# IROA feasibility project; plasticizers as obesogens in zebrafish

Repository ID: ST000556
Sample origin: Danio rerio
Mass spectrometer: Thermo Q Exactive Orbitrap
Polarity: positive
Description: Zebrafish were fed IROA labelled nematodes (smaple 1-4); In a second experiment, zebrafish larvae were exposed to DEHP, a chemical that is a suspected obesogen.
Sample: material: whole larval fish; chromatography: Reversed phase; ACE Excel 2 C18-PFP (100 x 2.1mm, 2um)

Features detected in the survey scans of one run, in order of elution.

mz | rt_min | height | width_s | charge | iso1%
501.245 | 10.88 | 6.6e4 | 2 | - | -
296.090 | 10.88 | 6.5e4 | 2 | - | -
277.211 | 10.88 | 5.9e4 | 2 | - | -
223.169 | 10.88 | 5.2e4 | 13 | - | -
124.554 | 10.88 | 4.7e4 | 2 | - | -
352.154 | 10.89 | 9.6e4 | 3 | 1 | 22
178.112 | 10.89 | 5.9e4 | 59 | - | -
334.185 | 10.89 | 8.4e4 | 3 | 1 | 28
79.018 | 10.89 | 3.7e5 | 28 | - | -
88.023 | 10.89 | 1.9e5 | 42 | - | -
185.153 | 10.89 | 7.8e4 | 3 | - | -
169.565 | 10.89 | 5.4e4 | 3 | - | -
467.093 | 10.90 | 6.5e4 | 2 | 1 | 31
88.076 | 10.90 | 1.9e5 | 259 | - | -
369.188 | 10.91 | 1.1e5 | 4 | 1 | 21
90.507 | 10.91 | 6.0e4 | 2 | - | -
99.014 | 10.91 | 4.7e4 | 4 | - | -
89.507 | 10.92 | 1.5e5 | 3 | - | -
90.503 | 10.92 | 5.9e4 | 6 | - | -
106.029 | 10.92 | 5.3e4 | 84 | - | -
163.075 | 10.93 | 6.0e4 | 4 | - | -
239.127 | 10.93 | 5.6e4 | 4 | - | -
261.109 | 10.93 | 1.8e5 | 3 | 1 | 14
99.014 | 10.94 | 5.0e4 | 27 | - | -
163.111 | 10.95 | 6.9e4 | 3 | - | -
90.506 | 10.95 | 5.1e4 | 1 | - | -
268.225 | 10.96 | 2.3e5 | 3 | 1 | 18
90.549 | 10.96 | 5.6e4 | 5 | - | -
205.614 | 10.96 | 3.1e5 | 2 | 2 | 20
353.228 | 10.96 | 2.8e5 | 2 | 1 | 21
313.236 | 10.96 | 2.5e5 | 2 | 1 | 17
226.126 | 10.96 | 1.7e5 | 2 | 2 | 27
348.275 | 10.96 | 6.2e4 | 2 | 1 | 18
185.153 | 10.96 | 7.9e4 | 3 | - | -
293.135 | 10.96 | 5.0e4 | 3 | - | -
207.136 | 10.97 | 5.5e4 | 3 | - | -
143.106 | 10.98 | 4.9e4 | 7 | - | -
82.022 | 10.98 | 1.6e5 | 1 | - | -
73.532 | 10.98 | 6.3e4 | 7 | - | -
90.506 | 10.99 | 5.0e4 | 2 | - | -
202.216 | 11.00 | 3.3e5 | 2 | 1 | 14
366.283 | 11.00 | 1.1e5 | 4 | 1 | 17
385.183 | 11.00 | 9.5e4 | 6 | 1 | 19
371.239 | 11.00 | 6.6e4 | 4 | 1 | 25
102.063 | 11.00 | 6.1e4 | 3 | - | -
349.257 | 11.00 | 5.2e4 | 4 | - | -
166.112 | 11.00 | 5.0e4 | 5 | 2 | 32
231.158 | 11.00 | 1.4e5 | 2 | 1 | 18
253.104 | 11.00 | 9.8e4 | 3 | 1 | 13
176.083 | 11.00 | 5.2e4 | 2 | 2 | 17
213.148 | 11.00 | 8.1e4 | 2 | 1 | 15
343.114 | 11.01 | 5.6e4 | 2 | - | -
327.141 | 11.01 | 2.7e5 | 2 | 1 | 16
89.507 | 11.01 | 1.3e5 | 3 | - | -
387.274 | 11.01 | 6.1e4 | 4 | 1 | 27
90.507 | 11.01 | 5.4e4 | 2 | - | -
83.517 | 11.02 | 5.9e4 | 4 | - | -
90.548 | 11.02 | 6.1e4 | 9 | - | -
102.061 | 11.03 | 8.9e4 | 15 | - | -
369.189 | 11.03 | 5.2e4 | 3 | 1 | 18
89.507 | 11.05 | 1.3e5 | 7 | - | -
261.109 | 11.05 | 3.3e5 | 3 | 1 | 14
341.157 | 11.05 | 5.3e4 | 4 | - | -
239.127 | 11.05 | 1.2e5 | 3 | 1 | 14
163.075 | 11.06 | 7.6e4 | 3 | - | -
73.532 | 11.06 | 5.9e4 | 6 | - | -
163.038 | 11.07 | 8.6e4 | 2 | - | -
222.119 | 11.07 | 8.0e4 | 4 | - | -
195.065 | 11.07 | 4.7e4 | 2 | - | -
313.236 | 11.08 | 3.2e5 | 2 | 1 | 18
353.228 | 11.08 | 3.1e5 | 2 | 1 | 19
205.614 | 11.08 | 2.7e5 | 2 | 2 | 25
226.128 | 11.08 | 1.5e5 | 2 | 2 | 29
322.186 | 11.08 | 7.7e4 | 2 | 1 | 29
348.274 | 11.08 | 6.2e4 | 2 | 1 | 21
343.114 | 11.08 | 4.8e4 | 3 | - | -
295.227 | 11.08 | 2.5e5 | 2 | 1 | 21
284.961 | 11.08 | 7.4e4 | 2 | - | -
82.022 | 11.09 | 1.5e5 | 2 | - | -
385.182 | 11.09 | 1.4e5 | 3 | 1 | 23
286.958 | 11.09 | 7.0e4 | 2 | - | -
405.285 | 11.09 | 1.7e5 | 4 | 1 | 25
387.274 | 11.09 | 6.2e4 | 4 | - | -
192.138 | 11.10 | 1.4e5 | 3 | 1 | 13
343.187 | 11.10 | 4.9e4 | 2 | - | -
195.174 | 11.11 | 2.8e5 | 3 | 1 | 13
235.166 | 11.11 | 2.0e5 | 2 | 1 | 15
177.164 | 11.11 | 1.6e5 | 3 | 1 | 15
199.169 | 11.12 | 7.8e4 | 3 | 1 | 15
169.159 | 11.12 | 9.6e4 | 2 | - | -
215.164 | 11.12 | 8.3e4 | 2 | - | -
181.086 | 11.12 | 7.3e4 | 4 | - | -
237.145 | 11.12 | 7.1e4 | 3 | - | -
616.460 | 11.12 | 7.0e4 | 5 | 1 | 37
197.153 | 11.12 | 5.5e4 | 3 | - | -
271.190 | 11.12 | 5.2e4 | 5 | - | -
151.148 | 11.13 | 1.1e5 | 2 | 1 | 13
293.171 | 11.13 | 1.0e5 | 5 | 1 | 19
83.517 | 11.13 | 6.3e4 | 11 | - | -
253.081 | 11.15 | 7.4e4 | 2 | - | -
